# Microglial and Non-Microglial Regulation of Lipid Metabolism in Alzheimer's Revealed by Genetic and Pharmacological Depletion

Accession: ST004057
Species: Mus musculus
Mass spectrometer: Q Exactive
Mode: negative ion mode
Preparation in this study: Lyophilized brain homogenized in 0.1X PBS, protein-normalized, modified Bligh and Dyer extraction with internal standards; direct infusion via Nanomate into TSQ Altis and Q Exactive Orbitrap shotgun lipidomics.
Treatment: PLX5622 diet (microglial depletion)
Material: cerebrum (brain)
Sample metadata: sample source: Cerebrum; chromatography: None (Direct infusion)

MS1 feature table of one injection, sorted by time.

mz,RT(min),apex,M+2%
678.471,1.29,1.6e4,-
647.043,1.29,1.6e4,-
812.578,1.29,1.6e4,-
647.398,1.29,1.5e4,-
871.531,1.29,1.4e4,-
564.339,1.29,1.4e4,-
564.534,1.29,1.3e4,-
742.383,1.29,1.2e4,-
615.374,1.29,1.1e4,-
735.059,1.30,1.3e4,-
552.271,1.30,1.2e4,-
704.405,1.32,1.5e4,-
795.571,1.32,1.4e4,-
808.983,1.32,1.3e4,-
712.369,1.32,1.2e4,-
817.533,1.32,1.2e4,-
761.005,1.32,1.1e4,-
744.994,1.32,1.7e4,-
590.949,1.32,1.3e4,-
831.536,1.32,1.0e4,-
599.067,1.33,1.6e4,-
709.036,1.33,1.5e4,-
747.495,1.33,1.3e4,-
657.484,1.33,1.3e4,-
958.789,1.33,1.3e4,-
796.444,1.33,1.2e4,-
596.469,1.33,1.1e4,-
902.636,1.33,1.0e4,-
908.638,1.34,1.6e4,-
801.403,1.35,1.1e4,-
655.549,1.35,1.0e4,-
775.022,1.35,9.9e3,-
729.455,1.36,1.5e4,-
771.429,1.36,1.4e4,-
703.095,1.36,1.3e4,-
700.482,1.36,1.3e4,-
790.936,1.36,1.1e4,-
624.951,1.37,1.3e4,-
908.922,1.39,9.4e3,-
856.927,1.39,8.9e3,-
725.936,1.43,1.5e4,-
670.957,1.43,1.4e4,-
954.839,1.44,1.7e4,-
820.947,1.44,1.7e4,-
825.929,1.44,1.6e4,-
917.852,1.44,1.5e4,-
761.949,1.44,1.3e4,-
818.579,1.44,1.2e4,-
746.970,1.44,1.1e4,-
762.941,1.44,1.0e4,-
867.505,1.44,1.0e4,-
591.182,1.44,9.7e3,-
902.950,1.44,8.9e3,-
719.465,1.45,1.6e4,-
645.447,1.45,1.5e4,-
711.977,1.45,1.4e4,-
882.847,1.45,1.4e4,-
666.343,1.45,1.4e4,-
817.500,1.45,1.2e4,-
633.028,1.46,1.2e4,-
687.082,1.47,1.2e4,-
892.530,1.48,1.7e4,-
774.526,1.48,1.7e4,-
846.525,1.48,1.6e4,-
817.533,1.48,1.6e4,-
601.064,1.48,1.6e4,-
850.569,1.48,1.4e4,-
795.571,1.48,1.4e4,-
787.394,1.48,1.3e4,-
870.619,1.48,1.2e4,-
888.848,1.48,1.2e4,-
701.098,1.48,1.2e4,-
655.549,1.48,1.1e4,-
831.535,1.48,9.2e3,-
746.468,1.49,1.7e4,-
552.271,1.49,1.6e4,-
752.006,1.49,1.6e4,-
705.408,1.49,1.3e4,-
812.578,1.49,1.3e4,-
803.561,1.49,1.3e4,-
892.642,1.49,1.3e4,-
758.969,1.49,1.3e4,-
716.962,1.49,1.2e4,-
771.978,1.49,1.1e4,-
585.362,1.49,1.1e4,-
567.533,1.50,1.8e4,-
693.599,1.50,1.6e4,-
836.577,1.50,1.6e4,-
604.313,1.50,1.5e4,-
765.087,1.50,1.5e4,-
693.576,1.50,1.4e4,-
856.568,1.50,1.3e4,-
860.524,1.50,1.3e4,-
709.035,1.50,1.2e4,-
587.501,1.50,1.2e4,-
826.549,1.51,1.5e4,-
661.544,1.51,1.4e4,-
852.953,1.51,9.7e3,-
729.561,1.54,1.8e4,-
789.475,1.54,1.7e4,-
774.496,1.54,1.7e4,-
584.354,1.54,1.2e4,-
567.272,1.54,1.1e4,-
644.385,1.55,1.6e4,-
601.360,1.55,1.4e4,-
860.541,1.55,1.1e4,-
586.494,1.56,1.7e4,-
818.530,1.56,1.5e4,-
629.095,1.56,1.4e4,-
608.363,1.56,1.1e4,-
777.509,1.57,1.7e4,-
765.431,1.57,1.7e4,-
845.608,1.57,1.7e4,-
627.098,1.57,1.6e4,-
943.800,1.57,1.6e4,-
564.337,1.57,1.5e4,-
668.986,1.57,1.5e4,-
870.619,1.57,1.5e4,-
797.439,1.57,1.4e4,-
580.961,1.57,1.3e4,-
856.927,1.57,1.3e4,-
803.560,1.57,1.2e4,-
675.485,1.57,1.2e4,-
609.356,1.57,1.2e4,-
828.931,1.57,1.1e4,-
715.000,1.58,1.0e4,-
604.253,1.62,1.5e4,-
765.565,1.62,1.5e4,-
984.823,1.62,1.5e4,-
874.605,1.62,1.2e4,-
806.529,1.62,1.1e4,-
624.298,1.62,8.8e3,-
940.827,1.63,1.8e4,-
677.072,1.63,1.8e4,-
773.025,1.63,1.7e4,-
599.067,1.63,1.6e4,-
739.169,1.63,1.6e4,-
675.939,1.63,1.4e4,-
723.052,1.63,1.3e4,-
761.006,1.63,1.3e4,-
617.076,1.63,1.3e4,-
613.082,1.63,1.2e4,-
739.064,1.63,1.2e4,-
643.111,1.63,1.0e4,-
893.932,1.63,1.0e4,-
667.346,1.63,9.8e3,-
741.061,1.63,9.6e3,-
780.951,1.64,1.2e4,-
888.847,1.64,1.1e4,-
783.498,1.65,9.8e3,-
643.552,1.66,1.5e4,-
603.474,1.66,1.4e4,-
745.556,1.66,1.4e4,-
640.263,1.66,1.3e4,-
685.515,1.66,1.2e4,-
756.589,1.66,1.2e4,-
787.566,1.66,1.1e4,-
721.478,1.66,1.1e4,-
834.565,1.66,1.8e4,-
797.546,1.66,1.3e4,-
709.941,1.66,1.2e4,-
693.340,1.67,1.7e4,-
834.946,1.69,1.5e4,-
846.526,1.69,1.4e4,-
726.427,1.69,8.1e3,-
552.271,1.70,1.2e4,-
913.578,1.71,1.7e4,-
756.934,1.71,1.7e4,-
746.485,1.71,1.5e4,-
759.534,1.71,1.3e4,-
704.406,1.71,1.2e4,-
918.945,1.71,1.2e4,-
736.948,1.71,1.2e4,-
721.281,1.71,1.2e4,-
630.375,1.71,1.2e4,-
764.469,1.71,1.1e4,-
608.363,1.71,1.1e4,-
828.932,1.71,1.1e4,-
798.482,1.71,1.0e4,-
744.994,1.72,1.8e4,-
679.069,1.72,1.7e4,-
727.045,1.72,1.6e4,-
728.511,1.72,1.6e4,-
975.831,1.72,1.6e4,-
688.390,1.72,1.5e4,-
877.937,1.72,1.2e4,-
565.330,1.72,1.2e4,-
836.576,1.72,1.1e4,-
652.389,1.72,1.1e4,-
729.454,1.73,1.7e4,-
675.075,1.73,1.5e4,-
714.497,1.73,1.4e4,-
822.525,1.73,1.4e4,-
746.970,1.73,1.3e4,-
899.525,1.73,1.3e4,-
725.451,1.73,9.2e3,-
762.941,1.73,8.7e3,-
702.962,1.74,1.5e4,-
601.064,1.75,1.5e4,-
627.098,1.75,1.5e4,-
